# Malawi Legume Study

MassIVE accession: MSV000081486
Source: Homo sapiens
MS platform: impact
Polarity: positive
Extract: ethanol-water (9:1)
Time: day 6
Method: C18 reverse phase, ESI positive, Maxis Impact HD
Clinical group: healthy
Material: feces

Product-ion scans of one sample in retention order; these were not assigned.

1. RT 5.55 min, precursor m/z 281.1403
95.0859 = 39 / 107.0262 = 51 / 113.0576 = 44 / 127.1204 = 38 / 131.0740 = 39 / 133.0635 = 100 / 140.9153 = 35 / 165.0894 = 36 / 187.0312 = 38 / 191.0203 = 41 / 223.9595 = 46 / 224.0990 = 38 / 252.2734 = 79 / 252.7536 = 35 / 258.1393 = 36 / 259.0826 = 35 / 263.0987 = 38 / 264.2722 = 45

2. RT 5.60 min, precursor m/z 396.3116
85.0296 = 22 / 161.1156 = 9 / 166.0469 = 8 / 184.0736 = 8 / 209.0307 = 7 / 264.2625 = 7 / 276.7400 = 8 / 333.9816 = 9 / 335.1993 = 7 / 348.0008 = 11 / 371.0750 = 8 / 376.9966 = 9 / 389.9017 = 7 / 391.9944 = 9 / 393.0299 = 7 / 394.2466 = 7 / 394.2912 = 11 / 396.3145 = 100

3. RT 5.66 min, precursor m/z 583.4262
293.1784 = 12 / 311.1901 = 81 / 312.1914 = 13 / 315.1853 = 3 / 329.2025 = 96 / 330.2043 = 20 / 341.3055 = 4 / 347.2131 = 49 / 348.2160 = 11 / 583.4266 = 100

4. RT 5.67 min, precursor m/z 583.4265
162.9583 = 6 / 258.2943 = 6 / 262.8993 = 7 / 293.1780 = 13 / 294.1815 = 8 / 297.1261 = 6 / 311.1917 = 60 / 312.1932 = 13 / 315.6583 = 6 / 317.0760 = 8 / 329.1999 = 88 / 330.2015 = 14 / 341.3050 = 6 / 347.2135 = 66 / 439.0855 = 7 / 487.1691 = 7 / 537.5322 = 10 / 583.4291 = 100

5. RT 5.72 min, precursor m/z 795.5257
229.0617 = 68 / 324.8964 = 76 / 333.9191 = 89 / 387.1188 = 78 / 407.0896 = 76 / 431.2799 = 78 / 445.2872 = 73 / 504.7209 = 70 / 519.5893 = 86 / 525.2274 = 70 / 544.9452 = 81 / 579.0582 = 92 / 584.3427 = 78 / 705.7191 = 70 / 738.5847 = 100 / 752.9632 = 70 / 771.9351 = 70 / 792.6038 = 78

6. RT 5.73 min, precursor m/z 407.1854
109.0945 = 5 / 112.0876 = 5 / 129.0999 = 5 / 147.1148 = 5 / 207.0287 = 5 / 228.0281 = 6 / 229.0159 = 6 / 242.0101 = 5 / 263.0933 = 5 / 283.7269 = 6 / 347.8797 = 6 / 356.0153 = 5 / 366.0773 = 5 / 378.7788 = 8 / 385.9765 = 6 / 400.0149 = 5 / 405.1851 = 5 / 407.1835 = 100

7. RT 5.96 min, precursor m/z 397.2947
84.0836 = 3 / 85.0289 = 16 / 105.9524 = 3 / 119.0862 = 9 / 120.0939 = 2 / 168.0626 = 4 / 199.0761 = 6 / 299.1573 = 5 / 313.2809 = 4 / 337.2077 = 11 / 338.2068 = 4 / 339.2563 = 6 / 353.1822 = 4 / 354.1866 = 3 / 355.1917 = 5 / 355.2215 = 5 / 377.1830 = 3 / 397.2936 = 100

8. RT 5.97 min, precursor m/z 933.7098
243.0915 = 5 / 261.1022 = 8 / 319.1981 = 8 / 337.2081 = 44 / 338.2104 = 9 / 343.2227 = 11 / 355.2179 = 100 / 356.2213 = 21 / 357.2215 = 6 / 359.2068 = 3 / 373.2269 = 12 / 635.4595 = 98 / 636.4634 = 44 / 637.4669 = 10

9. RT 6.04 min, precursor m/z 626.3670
122.0589 = 25 / 140.0706 = 13 / 152.0767 = 9 / 188.0942 = 13 / 220.0345 = 9 / 276.0689 = 13 / 313.2762 = 7 / 537.6021 = 8 / 542.3284 = 32 / 543.3202 = 11 / 572.3048 = 8 / 582.1300 = 9 / 590.3471 = 13 / 608.3510 = 16 / 623.0314 = 100 / 623.3069 = 21 / 624.0323 = 39 / 626.3614 = 16

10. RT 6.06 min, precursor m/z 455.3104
95.0850 = 3 / 198.0539 = 6 / 239.2335 = 4 / 282.2780 = 9 / 283.2796 = 4 / 313.2768 = 100 / 314.2512 = 3 / 314.2819 = 20 / 315.2787 = 5 / 393.2426 = 8 / 436.2802 = 13 / 436.8333 = 3 / 437.2875 = 5

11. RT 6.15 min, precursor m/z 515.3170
104.1073 = 82 / 117.0860 = 5 / 139.0636 = 5 / 146.9850 = 16 / 181.0287 = 5 / 184.0752 = 7 / 194.9423 = 5 / 216.9862 = 11 / 296.9473 = 7 / 313.2730 = 21 / 314.2845 = 8 / 331.2289 = 5 / 356.1659 = 6 / 394.0319 = 5 / 459.2502 = 100 / 460.2536 = 26 / 513.2902 = 7 / 515.3215 = 92

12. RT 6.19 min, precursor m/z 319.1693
156.0939 = 10 / 167.0452 = 8 / 176.0279 = 9 / 184.0724 = 12 / 185.0735 = 8 / 191.1436 = 11 / 193.0657 = 10 / 204.8830 = 7 / 210.9698 = 12 / 221.9538 = 8 / 228.9869 = 8 / 249.0333 = 7 / 269.0253 = 8 / 269.1362 = 9 / 274.0237 = 8 / 278.7993 = 9 / 297.6856 = 7 / 319.1667 = 100

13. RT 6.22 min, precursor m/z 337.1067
85.0989 = 3 / 157.0886 = 2 / 163.0184 = 3 / 185.0759 = 3 / 194.9823 = 2 / 207.1009 = 11 / 208.0772 = 2 / 220.1022 = 2 / 237.1214 = 3 / 250.9377 = 2 / 277.1648 = 2 / 278.0379 = 3 / 292.1607 = 2 / 296.2529 = 2 / 309.2074 = 3 / 328.7361 = 2 / 329.1693 = 5 / 337.1050 = 100

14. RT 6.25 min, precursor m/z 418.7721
104.1084 = 15 / 123.0414 = 10 / 131.0042 = 10 / 136.0757 = 12 / 149.0278 = 9 / 173.1305 = 12 / 184.0730 = 22 / 226.0904 = 10 / 250.9931 = 9 / 303.1866 = 9 / 313.2688 = 8 / 331.2225 = 11 / 341.1984 = 9 / 347.0906 = 9 / 355.2191 = 16 / 374.2947 = 9 / 375.2553 = 11 / 418.7729 = 100

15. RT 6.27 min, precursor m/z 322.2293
112.0354 = 7 / 121.0328 = 20 / 123.0425 = 8 / 131.0038 = 9 / 149.0105 = 17 / 167.0236 = 8 / 197.1517 = 8 / 217.1260 = 21 / 223.0503 = 18 / 245.2323 = 8 / 247.2427 = 7 / 265.2553 = 7 / 268.1647 = 7 / 285.1694 = 9 / 303.1868 = 11 / 303.2290 = 8 / 304.1892 = 9 / 322.2303 = 100

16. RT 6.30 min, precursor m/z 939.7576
321.2128 = 11 / 339.2230 = 38 / 340.2261 = 9 / 345.2395 = 20 / 357.2332 = 45 / 358.2377 = 9 / 375.2441 = 22 / 376.2465 = 4 / 639.4907 = 100 / 640.4941 = 39 / 641.4951 = 10

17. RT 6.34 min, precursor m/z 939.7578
321.2125 = 10 / 339.2233 = 38 / 340.2265 = 8 / 345.2400 = 19 / 357.2342 = 45 / 358.2372 = 8 / 375.2441 = 19 / 376.2473 = 4 / 639.4906 = 100 / 640.4930 = 41 / 641.4936 = 9

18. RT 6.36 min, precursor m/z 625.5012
323.2578 = 100 / 324.2606 = 19 / 325.2375 = 26 / 326.2417 = 4 / 622.0316 = 12

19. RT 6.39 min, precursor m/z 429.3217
85.0261 = 18 / 97.1005 = 4 / 156.0899 = 4 / 165.1558 = 4 / 184.0810 = 4 / 198.1540 = 5 / 321.4009 = 4 / 339.2163 = 5 / 357.2363 = 5 / 383.4620 = 6 / 387.1989 = 4 / 411.1547 = 5 / 426.3629 = 22 / 427.2124 = 13 / 427.2457 = 6 / 427.3040 = 5 / 427.3664 = 25 / 429.3207 = 100

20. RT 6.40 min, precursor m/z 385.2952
93.0711 = 12 / 95.0855 = 8 / 109.0999 = 9 / 123.0399 = 11 / 147.1081 = 8 / 148.0638 = 12 / 151.1448 = 9 / 157.1228 = 10 / 201.0963 = 11 / 207.0917 = 11 / 321.1976 = 9 / 331.2278 = 10 / 335.1699 = 9 / 339.2210 = 19 / 345.2524 = 9 / 357.2317 = 13 / 375.2245 = 8 / 385.2967 = 100

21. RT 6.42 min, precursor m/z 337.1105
121.0330 = 6 / 139.0040 = 5 / 225.1676 = 5 / 229.0801 = 4 / 245.0956 = 5 / 248.0305 = 4 / 265.1282 = 5 / 291.1797 = 6 / 293.2618 = 4 / 301.9165 = 5 / 309.1301 = 5 / 321.3130 = 4 / 329.1871 = 9 / 333.1561 = 4 / 335.1985 = 5 / 337.1058 = 100

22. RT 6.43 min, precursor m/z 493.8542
86.0977 = 4 / 99.9940 = 4 / 104.0845 = 4 / 104.1078 = 32 / 124.9991 = 8 / 131.0044 = 3 / 174.9984 = 4 / 184.0755 = 100 / 185.0748 = 4 / 258.1144 = 8 / 267.0771 = 3 / 313.2814 = 5 / 346.2394 = 4 / 348.2379 = 5 / 432.6911 = 4 / 435.0546 = 4 / 478.3225 = 5 / 491.2447 = 3

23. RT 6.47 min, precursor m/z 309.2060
83.0870 = 9 / 97.1013 = 7 / 125.0980 = 11 / 133.0618 = 8 / 162.9504 = 9 / 189.0098 = 7 / 214.8740 = 8 / 222.1375 = 7 / 223.1158 = 7 / 239.1480 = 9 / 245.9738 = 10 / 285.1358 = 8 / 285.9936 = 10 / 292.1617 = 7 / 301.1762 = 8 / 302.9519 = 7 / 307.3107 = 8 / 309.2050 = 100

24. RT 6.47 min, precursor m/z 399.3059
85.0278 = 100 / 86.0314 = 11 / 118.9445 = 8 / 124.1220 = 9 / 144.0962 = 21 / 171.1229 = 14 / 175.1489 = 9 / 202.1729 = 11 / 239.2312 = 10 / 264.9319 = 10 / 268.8562 = 10 / 271.9411 = 12 / 311.1905 = 12 / 316.9880 = 10 / 331.2320 = 10 / 341.2704 = 15 / 343.1732 = 8 / 397.3119 = 19

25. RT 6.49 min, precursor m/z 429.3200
85.0275 = 28 / 102.0510 = 7 / 123.0101 = 7 / 166.0541 = 6 / 171.0361 = 7 / 197.9681 = 7 / 293.1086 = 7 / 325.2052 = 6 / 339.2335 = 7 / 341.6720 = 8 / 366.3026 = 12 / 367.2997 = 9 / 368.2636 = 10 / 380.2534 = 9 / 426.3643 = 18 / 427.3334 = 23 / 427.3680 = 51 / 429.3195 = 100

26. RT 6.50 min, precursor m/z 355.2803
81.0670 = 9 / 96.0926 = 7 / 111.0629 = 8 / 248.1026 = 7 / 261.2217 = 8 / 275.8760 = 8 / 285.2213 = 5 / 289.1536 = 9 / 304.3651 = 6 / 312.0427 = 6 / 313.2622 = 13 / 314.3148 = 13 / 319.2574 = 6 / 331.2865 = 6 / 331.3101 = 8 / 333.1681 = 6 / 353.2819 = 7 / 355.2842 = 100

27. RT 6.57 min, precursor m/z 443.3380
151.0632 = 4 / 156.0947 = 3 / 182.0792 = 5 / 205.1965 = 3 / 215.9988 = 3 / 231.0766 = 3 / 263.1668 = 3 / 272.1771 = 3 / 282.1503 = 3 / 293.2187 = 3 / 356.1996 = 3 / 398.2526 = 3 / 401.2373 = 4 / 403.1896 = 3 / 441.2193 = 3 / 441.2614 = 3 / 441.3349 = 6 / 443.3369 = 100

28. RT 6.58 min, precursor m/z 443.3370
136.0760 = 3 / 168.9724 = 2 / 175.0293 = 2 / 177.0195 = 3 / 182.0817 = 8 / 191.1127 = 6 / 199.1422 = 3 / 205.1678 = 4 / 231.1980 = 3 / 239.0486 = 3 / 300.2598 = 3 / 397.8349 = 4 / 407.2140 = 3 / 409.2620 = 2 / 413.1942 = 3 / 423.3618 = 3 / 441.3431 = 5 / 443.3373 = 100

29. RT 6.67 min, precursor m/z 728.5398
337.2050 = 5 / 374.2619 = 29 / 374.7655 = 13 / 375.2648 = 3 / 377.2688 = 100 / 378.2698 = 14 / 551.3984 = 8 / 551.8983 = 5

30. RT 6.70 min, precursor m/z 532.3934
197.0768 = 4 / 210.1293 = 4 / 210.1895 = 5 / 216.9200 = 4 / 337.2127 = 6 / 367.2540 = 5 / 390.3511 = 4 / 393.2291 = 9 / 401.2638 = 9 / 429.2117 = 7 / 443.2837 = 5 / 456.7854 = 6 / 476.2076 = 5 / 485.2075 = 8 / 506.3139 = 5 / 529.3478 = 4 / 530.3494 = 8 / 532.3904 = 100

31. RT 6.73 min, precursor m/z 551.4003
131.0014 = 4 / 149.0153 = 3 / 167.0251 = 4 / 197.1207 = 8 / 206.1275 = 10 / 243.1477 = 4 / 337.2072 = 31 / 338.2088 = 8 / 355.2187 = 5 / 374.2605 = 100 / 374.7631 = 38 / 375.2633 = 16 / 375.7640 = 3 / 394.7748 = 4 / 551.4008 = 4

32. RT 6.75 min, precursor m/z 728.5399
337.2078 = 6 / 374.2603 = 26 / 374.7617 = 10 / 377.2688 = 100 / 378.2722 = 16 / 551.4014 = 9 / 551.9017 = 9 / 552.4017 = 4

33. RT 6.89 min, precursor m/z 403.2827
85.0277 = 11 / 137.1010 = 9 / 150.0654 = 6 / 162.1076 = 11 / 163.1329 = 7 / 187.1033 = 6 / 198.1774 = 9 / 255.2362 = 8 / 256.2193 = 8 / 264.2699 = 8 / 291.9750 = 6 / 308.8265 = 6 / 331.2170 = 7 / 337.8819 = 8 / 355.9570 = 8 / 401.1724 = 7 / 401.3476 = 37 / 403.2839 = 100

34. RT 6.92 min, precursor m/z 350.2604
93.0200 = 5 / 95.0862 = 3 / 112.0293 = 27 / 121.0343 = 12 / 131.0020 = 6 / 149.0148 = 13 / 167.0233 = 3 / 223.0522 = 9 / 231.1440 = 40 / 239.2372 = 12 / 295.1912 = 3 / 313.2094 = 14 / 313.2748 = 11 / 314.2127 = 3 / 314.2807 = 4 / 331.2167 = 18 / 331.2782 = 3 / 350.2618 = 100

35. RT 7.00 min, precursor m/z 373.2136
96.0892 = 6 / 111.1196 = 5 / 123.1088 = 5 / 149.0874 = 6 / 157.1039 = 4 / 166.0846 = 5 / 177.1089 = 8 / 201.1237 = 5 / 222.0764 = 8 / 241.1179 = 5 / 272.1242 = 6 / 307.2516 = 5 / 318.1466 = 5 / 350.7617 = 5 / 359.7718 = 6 / 371.2428 = 6 / 371.2768 = 6 / 373.2148 = 100

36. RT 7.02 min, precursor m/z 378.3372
79.0562 = 9 / 120.0827 = 8 / 129.0664 = 7 / 147.1131 = 7 / 149.1337 = 7 / 173.1336 = 11 / 175.1158 = 8 / 183.0125 = 9 / 206.9851 = 7 / 239.2381 = 8 / 273.6993 = 10 / 351.1438 = 7 / 362.2375 = 12 / 364.1823 = 8 / 367.2102 = 9 / 369.2150 = 10 / 376.2541 = 7 / 378.3414 = 100

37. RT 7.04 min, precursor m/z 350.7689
112.0278 = 11 / 121.0332 = 15 / 131.0018 = 11 / 149.0156 = 11 / 167.0267 = 11 / 215.0614 = 9 / 223.0493 = 9 / 230.1403 = 8 / 231.1489 = 25 / 240.1379 = 9 / 240.2443 = 8 / 301.0779 = 8 / 313.2058 = 32 / 314.2831 = 10 / 331.2193 = 85 / 332.2269 = 9 / 335.2182 = 9 / 350.7656 = 100

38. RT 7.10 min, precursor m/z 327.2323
100.0562 = 8 / 106.0723 = 6 / 109.0982 = 7 / 139.1497 = 10 / 149.1384 = 7 / 179.1812 = 10 / 181.1681 = 7 / 187.1518 = 8 / 193.1224 = 6 / 207.1782 = 8 / 208.1319 = 8 / 245.2271 = 10 / 255.0948 = 6 / 287.2094 = 6 / 287.9601 = 8 / 325.2439 = 8 / 325.2781 = 15 / 327.2291 = 100

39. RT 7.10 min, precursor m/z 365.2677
89.0540 = 5 / 95.0853 = 7 / 112.0296 = 5 / 151.0976 = 8 / 166.9934 = 5 / 184.0715 = 5 / 191.0726 = 4 / 198.2216 = 5 / 205.0373 = 5 / 222.1388 = 5 / 223.1043 = 5 / 230.0290 = 4 / 240.1454 = 4 / 342.7941 = 5 / 345.1897 = 5 / 363.1721 = 4 / 363.2704 = 5 / 365.2707 = 100

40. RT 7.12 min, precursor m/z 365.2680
86.0978 = 5 / 89.0595 = 3 / 95.0897 = 3 / 142.9742 = 3 / 151.0916 = 3 / 153.0682 = 4 / 156.0771 = 3 / 176.9833 = 5 / 184.0717 = 6 / 201.1270 = 3 / 245.1954 = 3 / 284.7182 = 4 / 305.2483 = 5 / 306.2527 = 6 / 329.2675 = 4 / 337.2183 = 7 / 363.0327 = 3 / 365.2684 = 100

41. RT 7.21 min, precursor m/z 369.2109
85.0306 = 18 / 102.0593 = 13 / 131.0851 = 18 / 135.0874 = 15 / 137.0596 = 13 / 189.1021 = 12 / 207.0342 = 16 / 265.1505 = 17 / 277.1414 = 34 / 282.1345 = 13 / 310.3101 = 14 / 317.9939 = 14 / 325.3457 = 16 / 367.2608 = 14 / 369.2138 = 100

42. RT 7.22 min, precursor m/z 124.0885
113.9602 = 5 / 124.0882 = 100

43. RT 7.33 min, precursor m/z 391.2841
108.0442 = 9 / 158.9681 = 5 / 171.0110 = 5 / 192.9591 = 7 / 212.0098 = 5 / 220.0191 = 4 / 248.1039 = 6 / 313.0797 = 6 / 345.0875 = 4 / 345.2131 = 6 / 373.3322 = 9 / 375.2788 = 4 / 389.1946 = 4 / 391.2853 = 100

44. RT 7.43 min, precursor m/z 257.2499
85.0332 = 11 / 85.1021 = 19 / 89.0598 = 17 / 93.0573 = 10 / 95.0852 = 19 / 97.0643 = 17 / 97.1012 = 8 / 103.0724 = 15 / 105.0065 = 10 / 109.1013 = 18 / 117.0909 = 10 / 125.1302 = 10 / 162.1156 = 8 / 163.1612 = 11 / 177.1539 = 8 / 205.0595 = 15 / 217.1449 = 11 / 257.2523 = 100

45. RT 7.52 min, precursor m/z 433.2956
119.9587 = 7 / 120.0819 = 65 / 121.0874 = 13 / 151.1408 = 6 / 158.0929 = 7 / 163.1427 = 6 / 166.0875 = 28 / 167.0925 = 17 / 222.0060 = 9 / 278.1410 = 8 / 319.1716 = 7 / 337.2681 = 6 / 371.1955 = 8 / 397.2305 = 8 / 399.1614 = 7 / 403.0017 = 7 / 429.8062 = 9 / 433.2950 = 100

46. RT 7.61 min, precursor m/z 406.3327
81.0717 = 12 / 105.0698 = 8 / 120.0835 = 12 / 143.9991 = 8 / 160.9839 = 7 / 166.0872 = 14 / 184.0749 = 6 / 202.8626 = 8 / 215.0804 = 7 / 225.0155 = 7 / 264.2734 = 10 / 272.1971 = 7 / 299.1015 = 8 / 320.1370 = 10 / 340.2340 = 8 / 360.3238 = 17 / 368.0882 = 11 / 406.3296 = 100

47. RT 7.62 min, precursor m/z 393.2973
86.0975 = 29 / 123.0820 = 7 / 124.0740 = 5 / 132.1021 = 25 / 160.1219 = 7 / 164.1015 = 6 / 179.1139 = 7 / 265.1065 = 6 / 278.0023 = 6 / 327.2187 = 8 / 353.3103 = 8 / 355.2989 = 5 / 375.3411 = 5 / 391.1805 = 6 / 391.2307 = 11 / 391.2635 = 10 / 391.3249 = 13 / 393.3025 = 100

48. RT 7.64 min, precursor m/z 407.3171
120.0810 = 3 / 169.0356 = 2 / 190.0814 = 2 / 221.1676 = 2 / 230.0518 = 2 / 255.1243 = 2 / 279.0682 = 2 / 336.1567 = 2 / 337.1352 = 2 / 339.1909 = 3 / 341.2206 = 2 / 349.1966 = 2 / 360.3241 = 4 / 372.1987 = 2 / 405.0065 = 2 / 405.2023 = 2 / 405.3303 = 3 / 407.3199 = 100

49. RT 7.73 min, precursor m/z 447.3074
83.0868 = 8 / 109.0999 = 6 / 155.0796 = 7 / 184.8898 = 8 / 199.1421 = 8 / 222.8892 = 6 / 223.2094 = 10 / 242.8072 = 6 / 242.8445 = 8 / 263.9589 = 9 / 287.2359 = 7 / 314.2308 = 6 / 359.1682 = 8 / 367.2729 = 8 / 431.3236 = 18 / 444.3950 = 8 / 445.2893 = 9 / 447.3115 = 100

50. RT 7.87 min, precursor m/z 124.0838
83.0615 = 1 / 84.0440 = 2 / 102.0841 = 1 / 107.0529 = 1 / 116.9728 = 1 / 124.0875 = 100

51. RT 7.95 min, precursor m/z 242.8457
83.0141 = 58 / 83.0828 = 47 / 85.1005 = 67 / 131.1647 = 74 / 162.9042 = 40 / 183.0851 = 77 / 184.8880 = 100 / 225.0655 = 65 / 226.9357 = 63

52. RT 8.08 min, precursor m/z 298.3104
90.9751 = 10 / 156.1249 = 5 / 158.1909 = 6 / 184.8881 = 21 / 202.8891 = 6 / 221.0862 = 7 / 228.9509 = 10 / 237.2173 = 7 / 239.2411 = 5 / 251.2857 = 5 / 252.8650 = 5 / 259.2902 = 10 / 273.9844 = 6 / 276.1042 = 6 / 277.9305 = 6 / 281.2411 = 8 / 282.2807 = 7 / 298.3088 = 100

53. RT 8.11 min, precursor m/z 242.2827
113.9410 = 8 / 184.8852 = 10 / 201.0747 = 6 / 204.2055 = 7 / 242.2847 = 100

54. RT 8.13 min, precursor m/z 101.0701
94.9419 = 7 / 98.0069 = 8 / 101.0721 = 100

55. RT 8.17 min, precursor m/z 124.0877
83.0585 = 1 / 124.0874 = 100

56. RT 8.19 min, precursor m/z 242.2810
85.0904 = 7 / 151.1119 = 5 / 184.8870 = 4 / 242.2836 = 100

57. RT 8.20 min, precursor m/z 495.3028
80.9475 = 4 / 175.1329 = 4 / 177.1085 = 4 / 181.0807 = 4 / 184.0775 = 4 / 193.1919 = 4 / 197.1231 = 5 / 239.1358 = 4 / 310.8293 = 5 / 312.2585 = 4 / 327.7257 = 4 / 368.2579 = 4 / 371.2414 = 4 / 375.2300 = 4 / 388.2753 = 5 / 465.8436 = 4 / 483.3264 = 6 / 495.2967 = 100

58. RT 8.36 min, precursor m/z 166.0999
83.0582 = 10 / 108.0347 = 12 / 124.0870 = 100 / 125.0761 = 17 / 150.0515 = 9 / 151.0113 = 12

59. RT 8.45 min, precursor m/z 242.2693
83.0862 = 97 / 99.1135 = 76 / 127.1531 = 66 / 136.0790 = 79 / 184.9010 = 100 / 186.8820 = 97 / 202.0825 = 86 / 205.0110 = 72 / 236.8845 = 62

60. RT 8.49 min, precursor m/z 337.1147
123.0818 = 66 / 133.9140 = 63 / 153.0103 = 100 / 166.1659 = 81 / 169.0303 = 88 / 184.8847 = 53 / 200.8701 = 100 / 204.8833 = 81 / 296.1650 = 91 / 317.2977 = 63 / 334.9037 = 50 / 334.9919 = 53 / 335.0337 = 88
